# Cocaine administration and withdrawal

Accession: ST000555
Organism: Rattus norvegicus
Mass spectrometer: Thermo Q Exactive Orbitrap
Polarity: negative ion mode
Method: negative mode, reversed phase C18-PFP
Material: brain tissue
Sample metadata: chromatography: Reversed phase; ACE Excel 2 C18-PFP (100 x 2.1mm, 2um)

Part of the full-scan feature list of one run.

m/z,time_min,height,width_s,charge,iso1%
859.1,1.58,2.5e4,2,1,40
420.2,1.58,1.9e4,2,1,13
964.9,1.58,5.9e3,4,-,-
591.2,1.59,2.8e4,3,1,33
229.1,1.59,2.3e4,2,1,14
699.1,1.59,1.0e4,1,-,-
986.8,1.59,6.0e3,3,1,55
663.9,1.60,2.2e4,1,1,25
762.1,1.60,1.8e4,1,1,21
810.2,1.60,8.3e3,3,-,-
971.5,1.60,6.9e3,3,-,-
753.3,1.60,6.9e3,3,-,-
264.2,1.60,6.8e3,3,1,21
656.0,1.60,6.3e3,3,1,35
372.2,1.60,2.6e4,2,1,21
369.2,1.60,2.2e4,2,-,-
378.3,1.60,9.3e3,2,-,-
760.4,1.60,8.2e3,2,-,-
668.0,1.60,6.2e3,2,-,-
694.9,1.61,3.3e4,2,1,37
243.1,1.61,1.1e4,2,-,-
947.0,1.61,1.1e4,2,1,34
934.9,1.61,1.1e4,1,-,-
663.1,1.61,1.1e4,3,-,-
652.0,1.61,7.1e3,2,-,-
170.1,1.62,3.8e4,2,-,-
977.7,1.62,2.6e4,2,1,58
327.9,1.62,1.5e4,2,1,23
288.1,1.62,7.2e3,2,-,-
316.2,1.63,2.5e4,2,-,-
259.2,1.63,2.5e4,2,1,22
769.0,1.63,2.0e4,2,1,39
330.1,1.63,1.6e4,2,-,-
882.0,1.63,1.4e4,3,1,29
897.0,1.63,8.2e3,3,-,-
826.0,1.63,6.3e3,2,1,42
485.9,1.63,6.2e3,2,-,-
587.2,1.63,7.7e3,3,-,-
315.2,1.63,7.0e3,2,-,-
228.1,1.63,6.5e3,2,-,-
383.2,1.64,2.3e4,2,1,23
393.1,1.64,1.8e4,3,1,28
435.1,1.64,1.4e4,4,-,-
434.1,1.64,1.1e4,9,-,-
256.2,1.64,7.8e3,3,-,-
341.0,1.64,7.1e3,2,1,38
540.3,1.64,6.4e3,2,-,-
454.2,1.65,1.5e4,2,1,22
419.2,1.65,1.4e4,1,-,-
245.1,1.65,1.1e4,2,1,21
445.3,1.65,8.4e3,2,-,-
217.1,1.65,8.0e3,2,-,-
325.1,1.65,6.7e3,1,-,-
590.0,1.66,2.7e4,1,-,-
542.3,1.66,2.0e4,2,1,23
677.3,1.66,1.2e4,2,-,-
436.2,1.66,8.4e3,4,-,-
291.2,1.66,7.6e3,3,-,-
442.1,1.66,1.1e4,2,-,-
452.2,1.66,1.1e4,8,-,-
689.1,1.66,6.8e3,3,1,67
316.1,1.67,2.5e4,2,1,28
619.1,1.67,1.9e4,2,1,35
300.2,1.67,6.3e3,2,-,-
210.1,1.68,3.5e4,2,1,16
164.0,1.68,2.2e4,2,-,-
137.0,1.68,1.1e4,4,-,-
192.1,1.68,7.6e3,2,-,-
464.1,1.68,6.6e3,2,1,31
269.1,1.69,1.3e4,2,1,29
544.1,1.69,1.0e4,2,-,-
247.1,1.69,6.7e3,2,-,-
266.2,1.70,2.2e4,2,-,-
475.2,1.70,1.6e4,2,1,36
955.4,1.70,1.2e4,2,1,44
520.1,1.70,1.0e4,2,1,28
466.2,1.70,8.7e3,2,-,-
175.1,1.70,8.7e3,4,-,-
500.3,1.70,7.1e3,3,-,-
400.2,1.70,3.6e4,2,1,28
259.1,1.70,2.4e4,2,1,12
395.1,1.70,2.3e4,3,-,-
227.1,1.70,1.3e4,2,-,-
129.1,1.70,8.4e3,4,-,-
666.2,1.70,6.2e3,2,-,-
488.1,1.71,1.8e4,4,1,43
328.1,1.71,1.4e4,2,-,-
635.2,1.71,1.2e4,2,1,36
160.0,1.72,1.8e4,2,-,-
739.0,1.72,1.4e4,3,1,34
229.1,1.72,1.1e4,2,-,-
642.9,1.72,1.1e4,2,1,40
244.1,1.72,9.4e3,3,-,-
467.1,1.72,6.8e3,3,1,47
314.0,1.73,2.6e4,4,-,-
331.1,1.73,1.6e4,2,1,21
476.9,1.73,1.4e4,1,1,51
499.2,1.73,1.0e4,2,-,-
274.1,1.73,9.2e3,2,-,-
263.1,1.73,8.7e3,3,-,-
553.2,1.73,7.5e3,3,1,53
608.0,1.73,6.5e3,3,-,-
257.1,1.74,2.4e4,2,-,-
194.1,1.74,1.6e4,2,1,22
256.2,1.74,1.4e4,3,-,-
496.0,1.74,1.2e4,2,1,51
495.3,1.74,6.7e3,1,-,-
125.1,1.74,6.6e3,2,-,-
258.2,1.74,2.1e4,2,-,-
281.2,1.74,1.4e4,2,-,-
447.3,1.74,8.3e3,2,-,-
545.3,1.74,5.8e3,2,-,-
410.2,1.75,2.1e4,2,-,-
454.2,1.75,7.2e3,3,-,-
251.1,1.75,6.8e3,2,-,-
549.2,1.75,6.8e3,3,-,-
383.1,1.76,3.7e4,2,1,23
362.2,1.76,2.9e4,2,1,18
288.1,1.76,1.5e4,2,1,27
255.3,1.76,1.3e4,5,-,-
469.3,1.76,1.0e4,2,1,37
217.1,1.76,5.7e3,3,-,-
514.0,1.77,6.6e3,2,-,-
547.1,1.77,9.5e3,2,-,-
559.0,1.77,6.9e3,2,-,-
535.1,1.78,2.8e4,2,1,31
694.0,1.78,1.7e4,2,-,-
208.1,1.78,1.4e4,5,-,-
365.1,1.78,1.1e4,2,-,-
544.0,1.78,9.1e3,2,-,-
557.2,1.78,8.0e3,3,1,45
548.0,1.78,7.4e3,2,-,-
620.2,1.78,7.2e3,2,1,39
313.1,1.79,3.4e4,2,-,-
541.9,1.79,1.4e4,2,1,39
782.4,1.79,8.1e3,3,-,-
352.2,1.79,6.6e3,3,-,-
361.2,1.80,6.6e3,2,-,-
606.2,1.80,6.2e3,3,-,-
560.0,1.80,5.9e3,4,-,-
739.0,1.81,1.5e4,3,-,-
458.3,1.81,1.1e4,2,1,30
467.1,1.81,1.0e4,2,-,-
200.1,1.81,9.1e3,2,-,-
761.2,1.81,6.7e3,2,-,-
493.0,1.81,5.8e3,2,-,-
661.9,1.81,2.6e4,2,1,41
684.2,1.81,2.1e4,2,1,28
390.1,1.81,1.6e4,2,1,27
130.1,1.81,1.3e4,2,-,-
593.3,1.81,1.2e4,3,1,48
700.1,1.81,5.9e3,4,-,-
607.2,1.82,3.5e4,2,-,-
609.3,1.82,2.6e4,2,1,24
202.1,1.82,2.4e4,2,1,16
900.0,1.82,1.6e4,2,1,55
901.8,1.82,1.1e4,2,1,47
551.2,1.82,1.1e4,2,-,-
661.3,1.82,9.1e3,3,-,-
190.1,1.82,8.5e3,2,1,17
922.3,1.82,7.0e3,2,1,42
281.1,1.83,2.2e4,2,1,24
721.1,1.83,9.3e3,2,-,-
854.2,1.83,8.3e3,17,-,-
602.2,1.83,6.0e3,2,1,43
428.2,1.84,6.7e3,2,-,-
759.9,1.84,1.8e4,2,1,37
153.0,1.84,1.6e4,2,1,10
489.1,1.84,1.0e4,2,-,-
636.8,1.84,6.0e3,3,-,-
187.2,1.85,1.1e4,2,-,-
374.2,1.85,7.1e3,4,-,-
341.1,1.86,8.8e3,2,-,-
443.2,1.86,8.7e3,3,-,-
436.3,1.87,1.3e4,3,1,32
270.1,1.87,1.1e4,2,1,31
386.2,1.87,6.8e3,2,-,-
286.1,1.87,9.8e3,2,-,-
349.2,1.87,7.9e3,3,-,-
304.1,1.87,6.9e3,3,-,-
284.2,1.87,5.9e3,1,-,-
272.1,1.88,2.9e4,2,1,12
303.1,1.88,1.0e4,2,-,-
593.1,1.88,6.7e3,2,1,57
531.3,1.88,6.5e3,2,-,-
499.2,1.89,1.8e4,2,1,34
381.3,1.89,7.9e3,2,-,-
356.1,1.90,1.3e4,2,1,38
488.2,1.90,1.3e4,2,-,-
746.1,1.90,6.6e3,4,-,-
125.0,1.90,6.0e3,3,-,-
241.1,1.91,1.0e4,3,-,-
331.2,1.91,1.8e4,2,-,-
526.3,1.91,1.6e4,2,1,34
332.2,1.91,1.2e4,2,-,-
315.2,1.92,8.9e3,2,-,-
337.1,1.92,8.4e3,4,-,-
597.4,1.92,8.4e3,2,-,-
197.1,1.92,7.7e3,5,-,-
859.1,1.92,7.3e3,2,-,-
858.4,1.92,6.7e3,3,-,-
528.3,1.92,6.4e3,2,-,-
242.1,1.92,6.0e3,2,-,-
215.1,1.93,2.7e4,2,-,-
231.1,1.93,2.1e4,2,-,-
311.2,1.93,1.9e4,2,1,26
272.1,1.93,1.8e4,2,-,-
358.3,1.93,1.6e4,2,1,37
249.0,1.93,1.6e4,2,-,-
540.4,1.93,1.3e4,2,-,-
592.2,1.93,1.2e4,2,-,-
364.2,1.93,1.2e4,2,1,35
560.3,1.93,1.1e4,3,1,42
596.3,1.93,9.2e3,3,-,-
154.1,1.93,9.0e3,2,-,-
388.1,1.93,8.5e3,3,-,-
415.2,1.93,7.8e3,2,-,-
405.3,1.93,6.8e3,2,-,-
360.2,1.93,6.6e3,3,-,-
379.2,1.93,6.3e3,3,-,-
366.2,1.93,6.0e3,4,-,-
542.3,1.93,5.7e3,2,-,-
245.2,1.94,3.3e4,2,1,20
187.1,1.94,1.8e4,2,1,22
344.3,1.94,1.8e4,2,-,-
240.1,1.94,1.6e4,2,-,-
308.2,1.94,1.5e4,5,-,-
940.3,1.94,1.4e4,2,-,-
298.2,1.94,1.1e4,2,-,-
413.1,1.94,9.7e3,2,-,-
256.2,1.94,7.9e3,2,-,-
744.2,1.94,7.1e3,3,-,-
477.2,1.94,6.1e3,2,-,-
367.4,1.94,1.6e4,2,-,-
314.2,1.94,7.1e3,3,-,-
563.3,1.94,6.7e3,3,-,-
301.2,1.94,6.1e3,5,-,-
401.2,1.94,6.0e3,3,-,-
562.4,1.94,5.7e3,3,-,-
325.2,1.94,5.7e3,3,-,-
375.2,1.95,1.3e4,2,-,-
322.2,1.95,8.3e3,2,-,-
535.2,1.95,6.5e3,2,-,-
293.2,1.96,2.0e4,3,-,-
438.3,1.96,1.2e4,2,-,-
417.2,1.96,1.1e4,2,1,32
194.1,1.96,7.9e3,2,-,-
466.2,1.96,5.7e3,3,-,-
459.2,1.96,1.4e4,2,1,24
683.1,1.96,1.2e4,2,1,49
351.2,1.96,1.1e4,3,-,-
355.1,1.96,1.1e4,2,-,-
675.2,1.96,9.1e3,2,1,52
536.2,1.96,8.3e3,3,-,-
516.3,1.96,7.7e3,1,1,50
335.2,1.96,6.4e3,2,-,-
329.0,1.96,6.3e3,2,-,-
402.1,1.97,8.6e3,2,1,26
576.1,1.97,7.0e3,4,-,-
387.1,1.98,2.3e4,2,1,35
653.1,1.98,8.2e3,3,-,-
439.3,1.98,6.8e3,5,-,-
606.2,1.98,6.5e3,2,-,-
842.4,1.98,6.4e3,5,1,84
178.1,1.99,2.5e4,2,-,-
842.1,1.99,6.9e3,4,1,79
430.2,1.99,6.2e3,2,-,-
179.1,1.99,6.2e3,3,-,-
485.0,1.99,6.1e3,2,-,-
409.3,1.99,5.8e3,4,-,-
134.0,2.00,2.4e4,2,-,-
361.1,2.00,2.2e4,1,1,22
349.9,2.00,1.0e4,2,-,-
300.2,2.00,7.9e3,2,-,-
541.3,2.00,7.3e3,2,-,-
656.3,2.00,5.8e3,3,-,-
283.2,2.00,1.1e4,3,-,-
639.3,2.00,6.5e3,2,1,55
702.2,2.01,1.0e4,2,-,-
194.1,2.02,3.2e4,1,1,13
477.2,2.02,1.7e4,2,1,25
725.1,2.02,7.3e3,3,-,-
672.0,2.02,5.8e3,3,1,48
592.2,2.03,1.2e4,4,1,41
319.2,2.03,7.5e3,4,-,-
962.2,2.03,5.8e3,3,-,-
313.1,2.04,3.6e4,2,1,23
590.2,2.04,1.3e4,2,-,-
637.2,2.04,8.1e3,3,-,-
416.1,2.05,2.8e4,2,1,31
311.0,2.05,1.4e4,1,-,-
178.1,2.05,8.6e3,2,-,-
215.1,2.05,6.4e3,2,-,-
406.2,2.06,1.3e4,2,-,-
175.0,2.06,1.3e4,2,-,-
174.0,2.06,1.1e4,2,-,-
173.1,2.07,2.5e4,2,-,-
411.2,2.07,2.1e4,2,1,20
437.9,2.07,1.6e4,2,-,-
935.2,2.07,5.8e3,3,1,71
754.1,2.07,2.9e4,2,1,37
540.2,2.07,1.7e4,2,1,29
493.9,2.07,1.7e4,2,-,-
331.2,2.07,1.6e4,4,1,26
930.2,2.07,1.2e4,3,1,42
564.0,2.07,1.0e4,3,-,-
179.1,2.07,1.0e4,2,-,-
849.9,2.07,7.5e3,2,1,48
622.2,2.07,6.7e3,3,-,-
493.3,2.07,6.3e3,3,-,-
337.1,2.08,2.6e4,3,1,18
616.2,2.08,1.0e4,2,-,-
257.3,2.08,9.8e3,3,-,-
565.1,2.08,6.9e3,2,-,-
182.1,2.09,2.3e4,2,-,-
315.2,2.09,8.4e3,3,-,-
261.1,2.09,7.9e3,2,-,-
502.1,2.10,1.8e4,2,1,24
549.2,2.10,1.6e4,2,1,40
328.1,2.10,1.3e4,2,-,-
309.2,2.10,8.6e3,1,-,-
310.2,2.10,7.7e3,1,-,-
455.3,2.10,7.7e3,3,-,-
545.6,2.10,6.3e3,4,-,-
395.2,2.10,2.5e4,2,-,-
434.2,2.10,1.0e4,2,1,34
295.2,2.10,6.4e3,2,-,-
221.1,2.11,1.0e4,2,-,-
584.0,2.11,9.2e3,2,1,38
201.1,2.11,7.2e3,6,-,-
475.1,2.11,6.6e3,2,-,-
514.4,2.12,1.9e4,2,-,-
689.9,2.12,1.5e4,2,1,37
181.0,2.12,9.6e3,2,-,-
729.1,2.12,6.3e3,6,-,-
260.1,2.13,3.0e4,2,-,-
376.8,2.13,2.9e4,2,-,-
551.2,2.13,1.4e4,2,-,-
399.2,2.13,1.1e4,4,-,-
537.2,2.13,1.0e4,2,-,-
677.2,2.13,7.8e3,2,1,59
236.2,2.13,6.9e3,3,-,-
865.2,2.13,6.5e3,2,-,-
538.2,2.13,6.5e3,2,-,-
653.0,2.13,3.4e4,2,1,52
675.2,2.13,1.2e4,2,1,52
212.1,2.13,9.6e3,3,-,-
348.0,2.13,8.1e3,2,-,-
424.0,2.13,6.2e3,2,-,-
544.9,2.14,2.3e4,2,-,-
845.2,2.14,1.7e4,2,1,51
576.2,2.14,1.5e4,2,1,41
617.1,2.14,8.8e3,2,-,-
707.2,2.14,8.3e3,2,-,-
735.1,2.15,1.6e4,3,1,58
378.2,2.15,1.3e4,2,-,-
288.2,2.15,1.2e4,3,-,-
353.3,2.15,9.5e3,2,-,-
983.8,2.15,9.0e3,5,-,-
616.2,2.15,8.1e3,2,-,-
372.3,2.15,7.2e3,4,-,-
615.0,2.15,6.4e3,5,-,-
705.2,2.15,6.2e3,3,-,-
743.8,2.16,2.6e4,2,1,36
558.1,2.16,1.4e4,1,-,-
387.1,2.16,1.2e4,4,-,-
766.2,2.16,7.5e3,2,-,-
699.2,2.16,6.1e3,2,-,-
194.1,2.16,3.6e4,2,1,22
772.8,2.16,3.0e4,2,1,39
943.9,2.16,2.8e4,2,1,53
392.1,2.16,2.3e4,2,-,-
798.2,2.16,1.7e4,2,-,-
454.1,2.16,1.6e4,2,-,-
153.1,2.16,1.5e4,2,-,-
598.1,2.16,1.4e4,2,-,-
672.0,2.16,1.3e4,3,-,-
587.2,2.16,1.1e4,3,-,-
812.1,2.16,8.1e3,4,-,-
687.0,2.16,7.2e3,2,-,-
914.1,2.16,6.6e3,2,-,-
795.9,2.17,3.2e4,2,1,57
608.3,2.17,2.9e4,1,1,28
682.3,2.17,2.0e4,3,-,-
315.2,2.17,1.7e4,2,-,-
827.6,2.17,1.6e4,3,1,43
658.1,2.17,1.5e4,2,1,46
455.2,2.17,1.4e4,2,1,32
523.8,2.17,1.3e4,4,-,-
692.1,2.17,1.3e4,5,-,-
394.2,2.17,9.7e3,2,-,-
640.0,2.17,9.2e3,2,-,-
717.8,2.17,8.6e3,2,-,-
525.2,2.17,7.1e3,5,-,-
687.6,2.17,6.8e3,4,-,-
321.2,2.17,6.6e3,2,-,-
666.2,2.17,6.3e3,3,-,-
775.3,2.17,6.1e3,4,-,-
632.3,2.17,6.1e3,2,-,-
895.4,2.17,6.0e3,7,-,-
